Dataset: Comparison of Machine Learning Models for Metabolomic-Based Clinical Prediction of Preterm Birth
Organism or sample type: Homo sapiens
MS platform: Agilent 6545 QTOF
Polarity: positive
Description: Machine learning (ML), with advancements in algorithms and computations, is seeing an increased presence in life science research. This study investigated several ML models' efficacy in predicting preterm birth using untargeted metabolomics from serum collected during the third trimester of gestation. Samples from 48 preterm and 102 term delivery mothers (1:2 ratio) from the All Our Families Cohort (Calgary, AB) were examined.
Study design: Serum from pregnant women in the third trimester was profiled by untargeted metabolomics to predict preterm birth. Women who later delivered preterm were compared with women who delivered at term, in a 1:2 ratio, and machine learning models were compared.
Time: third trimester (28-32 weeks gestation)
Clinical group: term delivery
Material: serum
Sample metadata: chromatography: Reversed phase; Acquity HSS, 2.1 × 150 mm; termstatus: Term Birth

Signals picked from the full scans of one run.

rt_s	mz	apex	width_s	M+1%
82	176.029	4.2e2	8	-
82	176.066	1.5e3	8	-
82	105.934	3.4e2	4	-
83	203.089	1.3e3	12	-
83	249.028	4.9e2	6	-
83	232.026	3.7e2	7	-
83	162.998	3.4e2	5	-
85	78.529	3.2e2	4	-
85	146.974	3.5e2	18	-
85	213.110	4.8e2	14	-
85	163.047	4.5e2	7	-
85	114.025	3.8e2	17	-
86	337.041	8.3e2	11	-
86	189.006	3.3e2	5	-
86	235.048	6.1e2	7	-
87	85.498	6.0e2	25	-
87	131.929	4.3e2	18	-
87	244.994	1.3e3	13	-
87	327.095	4.1e2	4	-
87	149.018	1.8e3	7	-
87	238.013	6.9e2	19	-
88	100.998	3.0e2	3	-
88	94.504	1.7e3	29	-
88	191.972	8.0e2	28	-
88	77.513	6.5e2	34	-
89	87.019	6.8e2	20	-
89	286.044	5.2e2	25	-
90	75.010	1.9e3	34	-
90	178.010	5.4e2	43	-
90	125.986	3.2e2	5	-
90	107.966	3.1e2	5	-
90	107.950	1.1e3	127	-
90	137.019	6.3e2	37	-
90	139.963	4.1e2	12	-
91	118.943	4.1e2	11	-
91	134.118	4.7e2	7	-
91	83.020	4.2e2	6	-
91	86.060	6.8e2	8	-
91	155.030	5.8e2	35	-
92	161.029	3.6e2	14	-
92	125.986	3.4e2	8	-
92	81.009	3.2e2	3	-
92	193.997	1.3e3	56	-
93	109.076	5.1e2	6	-
93	97.969	3.6e2	14	-
93	128.070	9.2e2	6	-
93	136.047	3.3e2	5	-
93	88.952	3.0e2	8	-
93	138.053	1.7e3	6	-
94	98.060	5.1e2	7	-
94	182.985	7.3e2	47	-
95	202.180	1.3e3	5	-
95	943.988	4.4e2	94	-
95	198.989	6.6e2	32	-
96	91.007	3.2e2	4	-
96	105.935	4.5e2	61	-
97	181.026	6.7e2	5	-
98	150.052	1.2e3	14	-
98	72.937	1.0e3	78	-
98	204.123	5.6e2	8	-
99	323.064	5.1e2	6	-
99	142.961	3.0e2	3	-
99	149.018	1.5e3	5	-
99	237.035	8.9e2	6	-
99	116.013	5.8e2	7	-
99	136.526	4.8e2	5	-
100	146.118	4.3e2	6	-
100	189.007	3.5e2	2	-
100	175.060	1.6e3	6	-
100	162.036	1.1e3	5	-
100	198.148	6.7e2	7	-
100	146.974	3.8e2	5	-
100	144.065	3.2e2	5	-
100	111.968	4.0e2	90	-
101	253.068	4.4e2	4	-
101	172.096	1.8e3	5	-
101	231.017	3.0e2	3	-
102	96.043	3.6e2	2	-
102	88.076	4.2e2	5	-
102	259.025	3.3e2	2	-
103	165.063	4.2e2	6	-
103	91.006	3.2e2	2	-
104	88.952	3.6e2	14	-
104	102.001	3.1e2	3	-
104	197.078	3.2e2	4	-
105	179.079	5.7e2	8	-
105	275.109	4.9e2	12	-
105	151.096	8.6e2	6	-
105	217.154	3.2e2	13	-
106	155.068	1.4e3	6	-
106	235.048	1.8e3	6	-
106	97.991	3.6e2	3	-
107	189.007	9.4e2	4	-
107	95.026	8.9e2	7	-
107	269.185	6.1e2	7	-
107	133.051	5.0e2	6	-
107	293.147	9.4e2	7	-
107	303.036	3.1e2	3	-
107	69.515	6.2e2	8	-
107	143.001	5.5e2	4	-
107	210.988	3.2e2	3	-
108	269.113	4.4e2	9	-
108	56.964	4.2e2	56	-
108	124.990	3.2e2	2	-
109	90.028	3.8e2	4	-
109	223.105	1.1e3	6	-
109	169.058	9.0e2	5	-
109	153.065	8.2e2	4	-
109	129.958	3.0e2	4	-
109	115.964	4.6e2	137	-
110	259.078	5.4e2	7	-
110	290.092	6.0e2	10	-
111	147.052	4.6e2	4	-
111	187.058	7.7e2	6	-
112	143.067	1.6e3	5	-
112	196.094	1.1e3	6	-
112	235.034	1.0e3	6	-
112	418.192	8.9e2	8	-
112	210.074	7.6e2	7	-
112	167.056	6.0e2	6	-
113	157.047	5.8e2	5	-
113	142.961	3.2e2	4	-
113	152.068	5.9e2	8	-
113	116.016	8.3e2	5	-
114	231.084	1.7e3	6	-
114	286.043	3.3e2	3	-
114	155.030	4.0e2	13	-
115	273.094	4.9e2	14	-
115	70.513	3.3e2	3	-
115	149.037	4.4e2	3	-
115	82.021	3.4e2	3	-
115	171.020	1.7e3	5	-
115	89.940	5.1e2	55	-
115	97.969	3.3e2	16	-
116	88.952	3.4e2	4	-
117	100.076	6.6e2	11	-
117	234.133	6.4e2	16	-
117	277.059	4.4e2	4	-
117	181.058	4.0e2	3	-
117	294.154	3.8e2	4	-
117	90.091	8.0e2	10	-
118	231.017	4.7e2	5	-
118	120.980	3.1e2	16	-
118	204.123	1.5e3	5	-
118	143.001	4.0e2	3	-
118	259.078	3.5e2	5	-
118	147.002	1.9e3	5	-
118	189.013	1.3e3	5	-
118	128.951	7.4e2	159	-
119	247.072	1.9e3	6	-
119	113.523	1.7e3	6	-
119	139.033	1.3e3	5	-
119	88.510	7.5e2	54	-
119	253.118	6.2e2	6	-
119	321.141	3.9e2	5	-
119	129.959	3.5e2	14	-
119	182.078	5.4e2	8	-
119	114.025	3.3e2	2	-
119	107.966	3.4e2	6	-
120	183.063	7.3e2	7	-
121	139.963	3.4e2	6	-
121	74.975	3.4e2	3	-
122	122.097	6.6e2	12	-
122	201.073	6.1e2	8	-
123	63.003	3.9e2	39	-
124	144.048	1.4e3	4	-
125	170.154	3.5e2	3	-
125	199.058	1.8e3	7	-
125	97.969	3.2e2	5	-
126	289.125	4.7e2	14	-
126	112.529	3.8e2	4	-
126	88.952	3.6e2	19	-
126	202.180	3.1e2	3	-
127	215.089	5.7e2	25	-
127	118.047	4.4e2	3	-
127	127.073	9.5e2	6	-
127	242.100	5.3e2	6	-
128	155.030	3.6e2	4	-
129	162.091	5.4e2	6	-
130	227.052	6.0e2	7	-
130	167.056	7.4e2	6	-
130	188.000	3.0e2	4	-
130	144.102	3.0e2	3	-
130	123.092	4.3e2	27	-
131	101.060	4.7e2	5	-
131	244.994	3.8e2	8	-
131	74.975	3.7e2	14	-
131	163.034	3.3e2	4	-
132	132.053	4.3e2	5	-
132	267.133	5.6e2	6	-
132	240.084	5.3e2	10	-
132	243.083	3.5e2	6	-
132	186.074	5.6e2	5	-
133	124.028	6.9e2	4	-
133	173.012	4.7e2	4	-
133	320.095	4.4e2	5	-
133	98.518	9.4e2	5	-
133	247.048	6.2e2	5	-
134	155.001	6.8e2	5	-
134	157.047	1.7e3	5	-
134	139.036	9.4e2	4	-
134	99.044	9.2e2	4	-
134	201.073	3.2e2	5	-
135	228.066	4.8e2	4	-
135	169.047	4.5e2	5	-
135	216.196	4.2e2	4	-
136	171.063	1.3e3	22	-
136	204.123	5.9e2	5	-
136	275.109	4.2e2	6	-
136	112.990	3.6e2	13	-
136	155.029	3.0e2	3	-
137	247.128	6.0e2	5	-
138	173.080	3.0e2	3	-
138	244.994	3.2e2	4	-
139	100.075	3.5e2	8	-
139	80.993	9.6e2	113	-
139	305.085	6.3e2	8	-
139	142.939	4.5e2	17	-
139	217.098	4.0e2	7	-
140	246.103	1.8e3	10	-
140	63.003	4.1e2	12	-
140	82.021	4.2e2	31	-
141	183.063	3.7e2	8	-
142	155.068	3.3e2	4	-
142	164.920	5.3e2	39	-
142	199.107	3.2e2	4	-
142	156.063	3.0e2	2	-
143	89.940	4.2e2	52	-
144	164.032	8.1e2	5	-
144	228.969	4.3e2	21	-
144	275.109	4.0e2	6	-
145	229.104	4.1e2	11	-
145	221.089	4.0e2	8	-
145	87.019	3.7e2	3	-
146	90.028	3.3e2	4	-
147	234.133	1.4e3	8	-
147	111.091	9.1e2	4	-
147	202.143	7.2e2	6	-
147	136.075	6.2e2	6	-
147	105.935	3.1e2	6	-
147	224.089	4.4e2	6	-
147	215.089	4.2e2	8	-
147	130.086	1.2e3	6	-
147	211.107	4.4e2	6	-
147	91.006	3.4e2	5	-
147	94.065	3.4e2	4	-
148	227.186	8.2e2	6	-
148	152.068	7.0e2	6	-
148	167.057	4.5e2	5	-
148	215.053	3.3e2	9	-
148	56.964	3.3e2	11	-
148	163.034	1.1e3	5	-
148	192.065	5.1e2	5	-
148	70.513	3.5e2	12	-
149	243.083	1.0e3	6	-
149	201.073	7.0e2	5	-
149	100.998	5.1e2	112	-
149	120.980	3.5e2	6	-
149	161.019	6.5e2	12	-
150	225.123	6.4e2	6	-
151	169.047	1.4e3	4	-
151	168.063	7.1e2	7	-
151	77.513	3.5e2	4	-
152	296.079	3.9e2	4	-
152	266.010	3.4e2	3	-
152	119.072	4.1e2	5	-
152	191.079	3.4e2	4	-
152	91.054	1.2e3	6	-
152	102.046	8.3e2	4	-
152	77.039	6.4e2	5	-
152	172.096	4.4e2	10	-
153	210.050	1.9e3	6	-
153	188.068	1.6e3	5	-
153	283.165	4.7e2	17	-
153	93.070	7.6e2	5	-
153	250.038	7.2e2	5	-
153	118.065	4.2e2	4	-
153	212.089	3.3e2	8	-
154	306.149	6.7e2	23	-
154	105.070	6.1e2	6	-
154	94.504	4.8e2	27	-
155	175.107	4.2e2	4	-
155	273.094	3.4e2	5	-
155	185.079	9.4e2	16	-
155	328.138	7.0e2	15	-
155	63.003	3.1e2	4	-
155	142.938	3.0e2	6	-
156	98.984	3.1e2	15	-
156	92.536	1.4e3	5	-
156	221.089	3.3e2	6	-
156	87.081	6.1e2	5	-
156	113.049	5.2e2	5	-
157	118.046	8.0e2	5	-
157	97.968	3.0e2	3	-
158	229.068	7.2e2	10	-
158	217.104	4.2e2	5	-
158	88.952	3.1e2	9	-
158	134.118	3.0e2	7	-
158	199.058	1.6e3	5	-
158	224.089	7.3e2	5	-
159	78.521	3.2e2	2	-
160	203.053	1.3e3	6	-
160	184.028	6.1e2	5	-
160	240.101	4.6e2	5	-
160	221.126	3.8e2	3	-
160	211.057	4.2e2	8	-
160	63.003	3.6e2	7	-
160	123.061	1.0e3	6	-
161	90.091	1.6e3	7	-
161	173.080	6.3e2	8	-
161	158.118	5.1e2	5	-
162	285.177	9.9e2	5	-
162	90.028	8.4e2	7	-
162	135.945	6.0e2	124	-
162	106.041	5.7e2	6	-
162	216.054	3.1e2	5	-
162	114.091	8.6e2	6	-
162	204.123	5.6e2	5	-
163	61.508	7.0e2	70	-
163	125.071	7.9e2	5	-
163	190.143	4.2e2	3	-
163	170.081	4.1e2	5	-
164	326.243	4.0e2	4	-
165	130.966	1.1e3	213	-
165	215.089	4.3e2	6	-
165	186.074	5.8e2	6	-
165	180.101	4.7e2	5	-
166	187.094	6.3e2	7	-
166	105.935	3.1e2	22	-
167	120.531	7.8e2	5	-
167	194.118	5.0e2	35	-
167	217.104	4.3e2	7	-
167	195.063	3.3e2	3	-
167	205.044	1.3e3	4	-
167	139.075	8.9e2	4	-
167	125.060	4.5e2	4	-
167	261.121	8.6e2	10	-
168	295.128	4.0e2	3	-
168	63.003	4.2e2	6	-
168	77.998	3.3e2	3	-
168	334.173	9.6e2	4	-
169	97.007	1.2e3	127	-
169	205.094	3.9e2	5	-
169	224.127	4.5e2	8	-
170	321.141	1.5e3	4	-
170	307.162	8.3e2	4	-
170	299.159	7.2e2	4	-
170	320.157	6.6e2	5	-
170	240.084	4.2e2	5	-
170	239.089	3.5e2	2	-
170	185.042	3.5e2	4	-
171	216.123	3.5e2	2	-
171	70.513	3.5e2	11	-
171	147.052	8.6e2	5	-
171	88.952	3.2e2	7	-
171	185.079	1.1e3	7	-
172	182.079	3.9e2	3	-
172	202.076	3.7e2	2	-
172	120.980	3.1e2	10	-
172	207.088	8.5e2	5	-
172	90.028	3.3e2	3	-
173	123.092	1.0e3	22	-
173	224.089	6.0e2	6	-
173	208.094	3.7e2	3	-
173	289.125	3.4e2	4	-
174	215.089	6.4e2	5	-
174	217.087	5.2e2	2	-
174	144.102	4.0e2	6	-
174	130.065	3.7e2	6	-
174	107.966	3.0e2	3	-
174	244.154	7.4e2	4	-
174	200.071	4.5e2	3	-
175	167.068	1.3e3	4	-
175	74.975	3.3e2	14	-
175	302.147	7.8e2	4	-
175	319.138	3.8e2	4	-
175	222.078	3.4e2	4	-
176	102.091	1.7e3	4	-
176	91.006	3.4e2	6	-
177	209.078	7.9e2	4	-
177	126.091	3.5e2	3	-
177	290.158	3.3e2	3	-
177	243.083	1.4e3	6	-
177	194.079	4.4e2	6	-
177	164.068	9.7e2	5	-
178	219.053	1.3e3	3	-
178	379.710	1.2e3	5	43
178	279.074	9.5e2	4	-
178	117.039	8.2e2	4	-
178	107.541	5.7e2	4	-
178	63.003	4.4e2	13	-
178	87.027	3.5e2	2	-
178	88.952	3.2e2	6	-
178	122.096	3.2e2	17	-
178	99.003	1.3e3	150	-
178	264.614	3.8e2	1	-
179	181.047	8.7e2	4	-
179	155.068	3.2e2	8	-
179	242.100	5.6e2	5	-
179	178.122	4.7e2	24	-
